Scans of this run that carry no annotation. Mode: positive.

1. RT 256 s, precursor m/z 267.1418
m/z          I
221.0925     1.000
121.0633     0.832
103.0529     0.595
175.0860     0.519
193.0966     0.240
229.1017     0.224
103.0740     0.156
247.1123     0.144
159.0324     0.130
107.0484     0.123

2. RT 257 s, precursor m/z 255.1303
m/z          I
96.0794      1.000
114.0535     0.318
114.0905     0.281
140.0700     0.222
161.1071     0.152
189.1404     0.125
116.0698     0.118
207.1145     0.107
147.0915     0.085
103.0529     0.077

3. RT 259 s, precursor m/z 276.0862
m/z          I
114.0904     1.000
142.0855     0.222
112.0855     0.165
95.0587      0.089
100.1109     0.072
192.0932     0.061
134.9559     0.056
220.0891     0.047
115.0928     0.043
213.1610     0.038

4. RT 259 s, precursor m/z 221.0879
m/z          I
141.0208     1.000
162.0913     0.520
177.1376     0.451
134.9531     0.377
191.0854     0.351
104.9983     0.331
108.0684     0.318
103.0512     0.302
145.0646     0.295
193.1334     0.295

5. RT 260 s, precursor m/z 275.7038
m/z          I
114.0901     1.000
142.0854     0.704
213.1594     0.270
112.0859     0.218
225.1698     0.133
100.1107     0.097
115.0936     0.077
95.0586      0.074
185.1645     0.071
143.0890     0.047

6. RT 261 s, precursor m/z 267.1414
m/z          I
114.0901     1.000
142.0854     0.215
115.0937     0.088
185.1646     0.083
103.0531     0.079
121.0633     0.061
213.1592     0.057
154.1222     0.045
150.1283     0.043
202.1908     0.035

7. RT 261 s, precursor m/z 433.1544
m/z          I
312.1372     1.000
433.1572     0.279
313.1405     0.167
125.0709     0.153
220.1447     0.125
133.0856     0.108
280.1640     0.089
266.1476     0.079
199.0528     0.071
122.0257     0.066

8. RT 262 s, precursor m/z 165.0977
m/z          I
120.0814     1.000
165.1005     0.670
122.0824     0.665
115.0528     0.659
96.0435      0.471
108.0783     0.418
136.0747     0.323
122.0349     0.318
141.0203     0.300
103.0523     0.282

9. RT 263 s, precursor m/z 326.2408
m/z          I
139.0855     1.000
152.9464     0.548
196.0773     0.515
120.0796     0.348
175.1223     0.289
135.0915     0.263
311.1354     0.261
191.1174     0.259
168.9184     0.257
133.0751     0.246

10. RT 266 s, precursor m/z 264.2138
m/z          I
114.0899     1.000
262.0977     0.885
217.0759     0.826
219.0909     0.211
218.0797     0.187
142.0847     0.156
121.0747     0.125
149.0705     0.100
177.0658     0.094
213.1597     0.093

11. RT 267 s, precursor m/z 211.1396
m/z          I
120.0798     1.000
103.0528     0.397
134.0955     0.345
119.0717     0.290
98.0586      0.215
195.0909     0.131
161.1083     0.115
114.0895     0.109
118.0639     0.097
109.0750     0.093

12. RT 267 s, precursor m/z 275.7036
m/z          I
114.0902     1.000
142.0858     0.167
95.0593      0.104
112.0861     0.100
129.1017     0.100
220.0875     0.066
213.1596     0.056
134.9560     0.055
197.1274     0.051
115.0921     0.051

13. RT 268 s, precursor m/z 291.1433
m/z          I
120.0795     1.000
121.0813     0.399
201.1013     0.359
105.0691     0.330
130.0655     0.292
211.1430     0.290
271.1090     0.271
221.0953     0.263
177.0655     0.246
125.0699     0.237

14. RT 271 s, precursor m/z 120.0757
m/z          I
103.0531     1.000
105.0461     0.239
104.0554     0.170
95.0483      0.125
106.0468     0.081
118.0655     0.081
117.0551     0.061

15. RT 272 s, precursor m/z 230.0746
m/z          I
132.1019     1.000
97.9905      0.760
105.0707     0.520
120.0780     0.510
103.0518     0.358
133.1079     0.348
145.9308     0.338
108.0424     0.304
121.0674     0.299
133.0748     0.279

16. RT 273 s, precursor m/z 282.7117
m/z          I
120.0797     1.000
166.0862     0.470
100.1107     0.292
162.0909     0.287
128.1061     0.274
114.0899     0.168
156.1017     0.144
208.0966     0.137
142.0852     0.125
112.0856     0.101

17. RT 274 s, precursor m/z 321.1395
m/z          I
130.0075     1.000
120.0803     0.723
202.0529     0.607
148.0185     0.576
128.1058     0.483
130.0641     0.396
97.9903      0.274
139.0851     0.268
165.1014     0.249
95.0838      0.240

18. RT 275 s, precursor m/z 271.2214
m/z          I
100.1110     1.000
128.1058     0.975
114.0904     0.568
142.0847     0.168
157.1381     0.154
120.0795     0.120
156.1016     0.115
103.0528     0.112
118.0647     0.102
130.0627     0.091

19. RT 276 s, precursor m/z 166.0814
m/z          I
120.0798     1.000
103.0530     0.851
121.0830     0.128
104.0561     0.082
105.0436     0.058
102.0448     0.035
95.0481      0.033
107.0476     0.032

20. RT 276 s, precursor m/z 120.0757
m/z          I
103.0533     1.000
105.0433     0.620
120.0780     0.198
104.0544     0.183
117.0570     0.127
102.0457     0.116
118.0691     0.086
104.1115     0.045

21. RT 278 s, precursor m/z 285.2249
m/z          I
114.0903     1.000
142.0855     0.677
244.2131     0.630
213.1596     0.250
185.1647     0.154
227.1862     0.126
141.1125     0.085
120.0798     0.081
245.2161     0.067
115.0937     0.066

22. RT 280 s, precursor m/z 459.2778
m/z          I
133.0854     1.000
177.1120     0.302
285.2283     0.113
114.0893     0.099
142.0860     0.097
188.0706     0.093
244.2110     0.073
459.2771     0.069
213.1222     0.066
213.1590     0.065

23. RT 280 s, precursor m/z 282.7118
m/z          I
114.0901     1.000
142.0854     0.635
244.2131     0.468
213.1596     0.238
185.1647     0.115
227.1850     0.106
141.1128     0.074
112.0857     0.068
115.0937     0.057
245.2155     0.054

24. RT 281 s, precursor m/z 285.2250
m/z          I
114.0903     1.000
142.0856     0.655
244.2129     0.348
213.1600     0.202
112.0857     0.117
185.1647     0.101
100.1106     0.096
128.1061     0.086
227.1825     0.076
221.0922     0.062

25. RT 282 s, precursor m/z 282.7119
m/z          I
114.0902     1.000
142.0856     0.629
213.1597     0.272
244.2130     0.240
112.0856     0.181
128.1061     0.125
100.1108     0.114
185.1643     0.113
156.1019     0.099
239.1870     0.068

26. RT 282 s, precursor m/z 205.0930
m/z          I
120.0799     1.000
130.0644     0.716
118.0647     0.549
103.0528     0.326
146.0596     0.284
115.0540     0.267
117.0559     0.176
163.1235     0.170
121.0751     0.153
143.0719     0.149

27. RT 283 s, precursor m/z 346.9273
m/z          I
188.0705     1.000
205.0969     0.694
346.9306     0.184
159.0918     0.178
189.0743     0.137
144.0650     0.103
301.1288     0.100
116.0696     0.099
206.0999     0.091
340.9279     0.083

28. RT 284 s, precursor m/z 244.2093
m/z          I
110.0706     1.000
130.0630     0.774
154.0744     0.709
120.0801     0.691
95.0835      0.410
105.0675     0.401
123.0067     0.350
118.0628     0.327
106.0640     0.300
135.0915     0.263

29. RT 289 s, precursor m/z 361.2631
m/z          I
169.0605     1.000
129.1016     0.832
276.2540     0.670
95.0835      0.629
333.9862     0.592
100.1106     0.581
284.1370     0.558
201.1224     0.540
170.0618     0.536
314.1341     0.524

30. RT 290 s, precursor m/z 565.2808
m/z          I
565.2827     1.000
165.1017     0.089
220.1435     0.087
265.1321     0.046
547.3710     0.045
201.0992     0.042
308.1595     0.042
348.1567     0.041
129.1006     0.036
561.2524     0.035

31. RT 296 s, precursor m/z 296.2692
m/z          I
100.1106     1.000
114.0905     0.465
244.2128     0.459
142.0856     0.396
227.1774     0.212
128.1059     0.184
156.1017     0.140
292.7378     0.137
245.2149     0.137
199.1803     0.131

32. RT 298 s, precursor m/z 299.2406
m/z          I
100.1106     1.000
128.1061     0.239
244.2132     0.140
156.1017     0.112
227.1774     0.067
101.1141     0.059
114.0907     0.055
142.0855     0.045
199.1802     0.032

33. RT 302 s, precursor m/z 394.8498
m/z          I
129.1007     1.000
366.9316     0.686
378.2831     0.661
120.0790     0.656
149.0219     0.653
369.9392     0.549
95.0836      0.484
367.2692     0.424
109.1009     0.402
385.2902     0.366

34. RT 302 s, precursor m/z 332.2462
m/z          I
142.0855     1.000
114.0902     0.940
326.2439     0.432
112.0858     0.389
213.1595     0.349
225.1708     0.218
185.1647     0.173
196.1329     0.172
220.1677     0.148
95.0589      0.090

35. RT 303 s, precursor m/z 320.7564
m/z          I
220.1673     1.000
114.0901     0.873
142.0855     0.779
202.1909     0.677
213.1597     0.578
150.1291     0.541
196.1328     0.535
185.1646     0.434
276.7098     0.280
277.2104     0.122

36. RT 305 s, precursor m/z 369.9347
m/z          I
368.1602     1.000
369.9377     0.936
332.2494     0.437
306.1597     0.259
332.7506     0.243
165.1023     0.222
366.9310     0.218
350.1500     0.201
367.2653     0.197
129.1015     0.162

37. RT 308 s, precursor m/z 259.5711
m/z          I
151.0858     1.000
179.0814     0.196
95.0842      0.177
196.1078     0.132
109.1000     0.096
97.0998      0.082
152.0890     0.080
197.0919     0.061
123.0906     0.058
208.1080     0.057

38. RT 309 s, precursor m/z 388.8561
m/z          I
388.8587     1.000
380.3457     0.498
151.0861     0.274
380.8465     0.225
371.8341     0.189
179.0813     0.135
362.8263     0.112
371.3396     0.105
372.3345     0.096
196.1080     0.091

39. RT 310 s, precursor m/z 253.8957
m/z          I
151.0859     1.000
95.0841      0.407
109.0999     0.228
196.1071     0.198
179.0813     0.177
97.1001      0.158
205.0975     0.113
240.2318     0.107
177.1022     0.089
123.1158     0.087

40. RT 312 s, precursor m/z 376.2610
m/z          I
339.2581     1.000
129.1014     0.607
369.9461     0.426
376.2646     0.390
372.2557     0.348
112.0858     0.344
339.7573     0.310
274.2506     0.257
95.0848      0.248
370.2769     0.244

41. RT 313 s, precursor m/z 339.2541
m/z          I
142.0854     1.000
114.0901     0.950
213.1594     0.309
326.2434     0.275
112.0857     0.268
227.1759     0.210
185.1646     0.180
225.1706     0.177
156.1012     0.164
244.2128     0.154

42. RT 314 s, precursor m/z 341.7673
m/z          I
142.0854     1.000
114.0902     0.960
213.1595     0.320
326.2434     0.284
244.2130     0.230
185.1647     0.225
112.0857     0.165
227.1768     0.154
340.2592     0.146
100.1107     0.113

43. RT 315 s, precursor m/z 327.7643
m/z          I
100.1107     1.000
227.1752     0.748
202.1911     0.457
114.0901     0.403
142.0854     0.357
326.2434     0.252
283.7174     0.234
213.1596     0.232
210.1489     0.218
157.1371     0.216

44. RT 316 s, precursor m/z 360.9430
m/z          I
360.9458     1.000
129.1012     0.463
354.2695     0.320
133.0854     0.301
354.9402     0.287
278.9215     0.265
95.0838      0.225
181.0964     0.179
115.0857     0.175
359.2749     0.166

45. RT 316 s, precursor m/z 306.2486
m/z          I
100.1107     1.000
128.1060     0.263
156.1013     0.151
258.2288     0.114
101.1139     0.072
227.1758     0.060
191.1178     0.045
219.1126     0.038

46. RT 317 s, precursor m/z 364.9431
m/z          I
362.1913     1.000
362.6930     0.348
327.7671     0.230
364.9468     0.159
283.7175     0.140
227.1747     0.110
363.1945     0.101
328.2686     0.092
181.0967     0.086
202.1905     0.081

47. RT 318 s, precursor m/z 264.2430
m/z          I
165.1021     1.000
95.0843      0.288
210.1239     0.159
97.0997      0.135
109.0998     0.128
191.1184     0.119
129.1012     0.116
219.1133     0.107
193.0969     0.106
139.0857     0.092

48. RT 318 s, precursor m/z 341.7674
m/z          I
142.0855     1.000
114.0902     0.892
213.1597     0.334
326.2436     0.322
100.1107     0.291
112.0857     0.271
185.1647     0.240
227.1759     0.205
340.2593     0.198
244.2130     0.177

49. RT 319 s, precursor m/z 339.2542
m/z          I
142.0855     1.000
114.0901     0.902
213.1594     0.333
326.2436     0.318
100.1106     0.312
112.0857     0.289
185.1648     0.233
227.1758     0.190
128.1061     0.177
244.2131     0.172

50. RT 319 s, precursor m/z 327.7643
m/z          I
100.1107     1.000
227.1755     0.504
326.2437     0.411
114.0902     0.393
142.0855     0.301
202.1914     0.288
213.1595     0.258
185.1649     0.212
283.7178     0.212
220.1678     0.209

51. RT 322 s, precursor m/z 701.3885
m/z          I
701.3909     1.000
555.8934     0.267
556.3949     0.177
129.1008     0.131
547.4174     0.113
562.9052     0.092
556.9032     0.086
546.9131     0.080
698.3606     0.062
554.4226     0.061

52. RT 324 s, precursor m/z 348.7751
m/z          I
114.0902     1.000
142.0854     0.956
128.1060     0.644
156.1013     0.577
244.2128     0.459
100.1106     0.413
213.1595     0.381
340.2590     0.327
185.1646     0.300
326.2433     0.223

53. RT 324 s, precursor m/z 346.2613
m/z          I
142.0853     1.000
114.0901     0.987
128.1060     0.648
156.1011     0.586
100.1106     0.462
244.2127     0.437
213.1594     0.350
340.2589     0.331
185.1646     0.260
227.1770     0.211

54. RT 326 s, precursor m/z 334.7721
m/z          I
100.1106     1.000
234.1830     0.288
202.1910     0.227
128.1059     0.143
227.1749     0.142
114.0902     0.139
142.0854     0.138
210.1483     0.137
290.7251     0.124
156.1013     0.120

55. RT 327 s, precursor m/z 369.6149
m/z          I
129.1013     1.000
363.9469     0.666
257.1967     0.328
294.8918     0.291
364.2805     0.275
95.0841      0.236
365.9515     0.214
366.2852     0.168
310.2737     0.155
295.2261     0.152

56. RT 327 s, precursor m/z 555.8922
m/z          I
553.9227     1.000
129.1014     0.104
385.2922     0.058
257.1971     0.045
555.8966     0.037
310.2732     0.033

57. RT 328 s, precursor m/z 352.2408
m/z          I
348.7779     1.000
142.0854     0.660
100.1106     0.612
340.2590     0.521
114.0902     0.419
244.2129     0.380
349.2795     0.344
185.1645     0.297
213.1595     0.296
156.1013     0.225

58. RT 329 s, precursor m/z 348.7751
m/z          I
142.0854     1.000
100.1106     0.925
114.0901     0.925
128.1060     0.484
340.2592     0.442
156.1013     0.431
244.2127     0.416
227.1763     0.296
185.1646     0.272
213.1594     0.248

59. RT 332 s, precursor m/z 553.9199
m/z          I
553.9230     1.000
129.1014     0.087
385.2900     0.046
364.9463     0.040
310.2735     0.033
257.1990     0.031
365.2801     0.030
546.9139     0.030
545.4142     0.025
544.9187     0.023

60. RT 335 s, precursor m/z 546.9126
m/z          I
546.9150     1.000
129.1013     0.071
364.9463     0.053
378.2845     0.048
133.0850     0.046
257.1963     0.035
537.9109     0.034
310.2737     0.034
365.2803     0.033
538.4073     0.031

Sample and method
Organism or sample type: Photorhabdus or Xenorhabdus
Acquired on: impact
Preparation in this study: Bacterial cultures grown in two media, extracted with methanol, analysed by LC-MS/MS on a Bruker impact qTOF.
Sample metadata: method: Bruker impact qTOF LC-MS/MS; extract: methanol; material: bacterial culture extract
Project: PhotoXeno Thai screen
